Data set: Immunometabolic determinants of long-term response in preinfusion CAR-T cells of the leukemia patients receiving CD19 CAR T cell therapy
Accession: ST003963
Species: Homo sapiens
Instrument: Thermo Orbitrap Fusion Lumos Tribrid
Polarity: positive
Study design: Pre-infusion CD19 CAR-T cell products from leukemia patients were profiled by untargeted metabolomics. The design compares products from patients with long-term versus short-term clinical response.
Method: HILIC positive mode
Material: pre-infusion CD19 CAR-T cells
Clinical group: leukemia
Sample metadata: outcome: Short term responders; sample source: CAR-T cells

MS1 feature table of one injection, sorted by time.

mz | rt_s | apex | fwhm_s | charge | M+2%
103.0866 | 2 | 4.9e5 | 23 | - | -
190.1088 | 3 | 8.2e5 | 2 | - | -
226.1803 | 3 | 8.1e5 | 46 | 1 | -
137.0821 | 3 | 5.7e5 | 8 | - | -
88.0757 | 3 | 5.7e5 | 47 | - | -
102.0913 | 3 | 5.5e5 | 7 | - | -
176.0931 | 3 | 5.4e5 | 4 | - | -
199.9991 | 3 | 4.6e5 | 38 | - | -
192.1244 | 3 | 4.5e5 | 6 | - | -
188.0930 | 3 | 4.4e5 | 6 | - | -
175.0978 | 3 | 4.3e5 | 4 | - | -
217.1196 | 3 | 4.1e5 | 2 | - | -
204.1243 | 3 | 4.0e5 | 4 | - | -
177.1135 | 3 | 3.6e5 | 8 | - | -
134.0712 | 3 | 3.1e5 | 6 | - | -
183.1016 | 3 | 3.0e5 | 8 | - | -
215.1037 | 3 | 2.9e5 | 3 | - | -
200.0930 | 3 | 2.8e5 | 4 | - | -
339.3451 | 3 | 2.8e5 | 2 | - | -
155.9742 | 3 | 2.7e5 | 4 | - | -
276.1958 | 3 | 2.7e5 | 46 | - | -
241.1194 | 3 | 2.4e5 | 4 | - | -
270.1461 | 3 | 2.4e5 | 4 | - | -
203.1035 | 3 | 2.3e5 | 7 | - | -
181.1224 | 3 | 2.2e5 | 10 | - | -
214.9877 | 3 | 2.2e5 | 6 | - | -
98.9841 | 3 | 2.1e5 | 3 | - | -
256.1304 | 3 | 2.1e5 | 7 | - | -
256.2635 | 3 | 2.0e5 | 11 | - | -
162.1025 | 3 | 2.0e5 | 5 | - | -
117.1022 | 3 | 1.9e5 | 47 | - | -
227.1038 | 3 | 1.9e5 | 2 | - | -
184.1081 | 3 | 1.9e5 | 6 | - | -
206.1036 | 3 | 1.9e5 | 8 | - | -
214.1083 | 3 | 1.8e5 | 9 | - | -
219.1354 | 3 | 1.8e5 | 6 | - | -
169.1699 | 3 | 1.8e5 | 5 | - | -
180.1019 | 3 | 1.7e5 | 47 | - | -
250.1439 | 3 | 1.7e5 | 13 | - | -
245.1513 | 3 | 1.6e5 | 5 | - | -
127.1229 | 3 | 1.6e5 | 6 | - | -
185.0921 | 3 | 1.6e5 | 13 | - | -
208.1192 | 3 | 1.6e5 | 8 | - | -
173.0821 | 3 | 1.5e5 | 5 | - | -
140.0566 | 3 | 1.5e5 | 4 | - | -
391.2842 | 3 | 1.5e5 | 3 | - | -
228.1239 | 3 | 1.5e5 | 10 | - | -
260.1494 | 3 | 1.5e5 | 11 | - | -
191.1290 | 3 | 1.4e5 | 8 | - | -
173.0921 | 3 | 1.4e5 | 21 | - | -
168.1131 | 3 | 1.4e5 | 10 | - | -
152.1183 | 3 | 1.3e5 | 8 | - | -
180.0769 | 3 | 1.3e5 | 7 | - | -
114.1025 | 3 | 1.3e5 | 8 | - | -
283.1752 | 3 | 1.2e5 | 51 | - | -
178.0724 | 3 | 1.2e5 | 26 | - | -
223.1188 | 3 | 1.2e5 | 8 | - | -
139.1229 | 3 | 1.1e5 | 13 | - | -
177.1275 | 3 | 1.0e5 | 18 | - | -
102.1277 | 3 | 9.7e5 | 19 | - | -
244.1908 | 3 | 5.7e5 | 46 | - | -
228.2323 | 3 | 4.9e5 | 47 | - | -
269.0996 | 3 | 3.5e5 | 19 | - | -
167.1066 | 3 | 2.9e5 | 17 | - | -
92.0369 | 3 | 2.8e5 | 10 | - | -
230.1752 | 3 | 2.6e5 | 46 | - | -
165.0909 | 3 | 2.1e5 | 13 | - | -
168.1019 | 3 | 2.0e5 | 19 | - | -
178.1227 | 3 | 1.9e5 | 45 | - | -
228.1595 | 3 | 1.7e5 | 9 | - | -
574.9105 | 3 | 1.6e5 | 7 | - | -
172.1332 | 3 | 1.6e5 | 36 | - | -
120.0808 | 3 | 1.5e5 | 7 | - | -
334.1860 | 3 | 1.4e5 | 11 | - | -
195.1016 | 3 | 1.2e5 | 9 | - | -
163.1117 | 3 | 1.2e5 | 13 | - | -
272.1494 | 3 | 1.2e5 | 46 | - | -
80.1310 | 3 | 1.2e5 | 15 | - | -
156.1019 | 3 | 1.1e5 | 37 | - | -
119.0604 | 3 | 1.0e5 | 7 | - | -
161.0960 | 3 | 1.0e5 | 45 | - | -
123.0998 | 4 | 9.6e5 | 59 | - | -
111.0916 | 4 | 8.3e5 | 20 | - | -
118.0862 | 4 | 6.6e5 | 46 | - | -
132.1019 | 4 | 5.6e5 | 43 | - | -
165.9828 | 4 | 2.2e5 | 46 | - | -
115.1229 | 4 | 2.1e5 | 12 | - | -
152.1070 | 4 | 1.9e5 | 48 | - | -
116.0818 | 4 | 1.5e5 | 8 | - | -
275.0946 | 4 | 1.4e5 | 46 | - | -
213.1122 | 4 | 1.0e5 | 9 | - | -
113.1072 | 4 | 1.1e6 | 4 | - | -
154.9773 | 4 | 5.2e5 | 13 | - | -
98.0793 | 4 | 3.1e5 | 9 | - | -
139.0501 | 4 | 2.2e5 | 31 | - | -
166.0862 | 4 | 1.5e5 | 47 | - | -
210.1125 | 4 | 1.1e5 | 9 | - | -
71.0603 | 4 | 1.0e5 | 19 | - | -
95.0184 | 5 | 1.0e6 | 14 | - | -
80.0494 | 5 | 6.6e5 | 61 | - | -
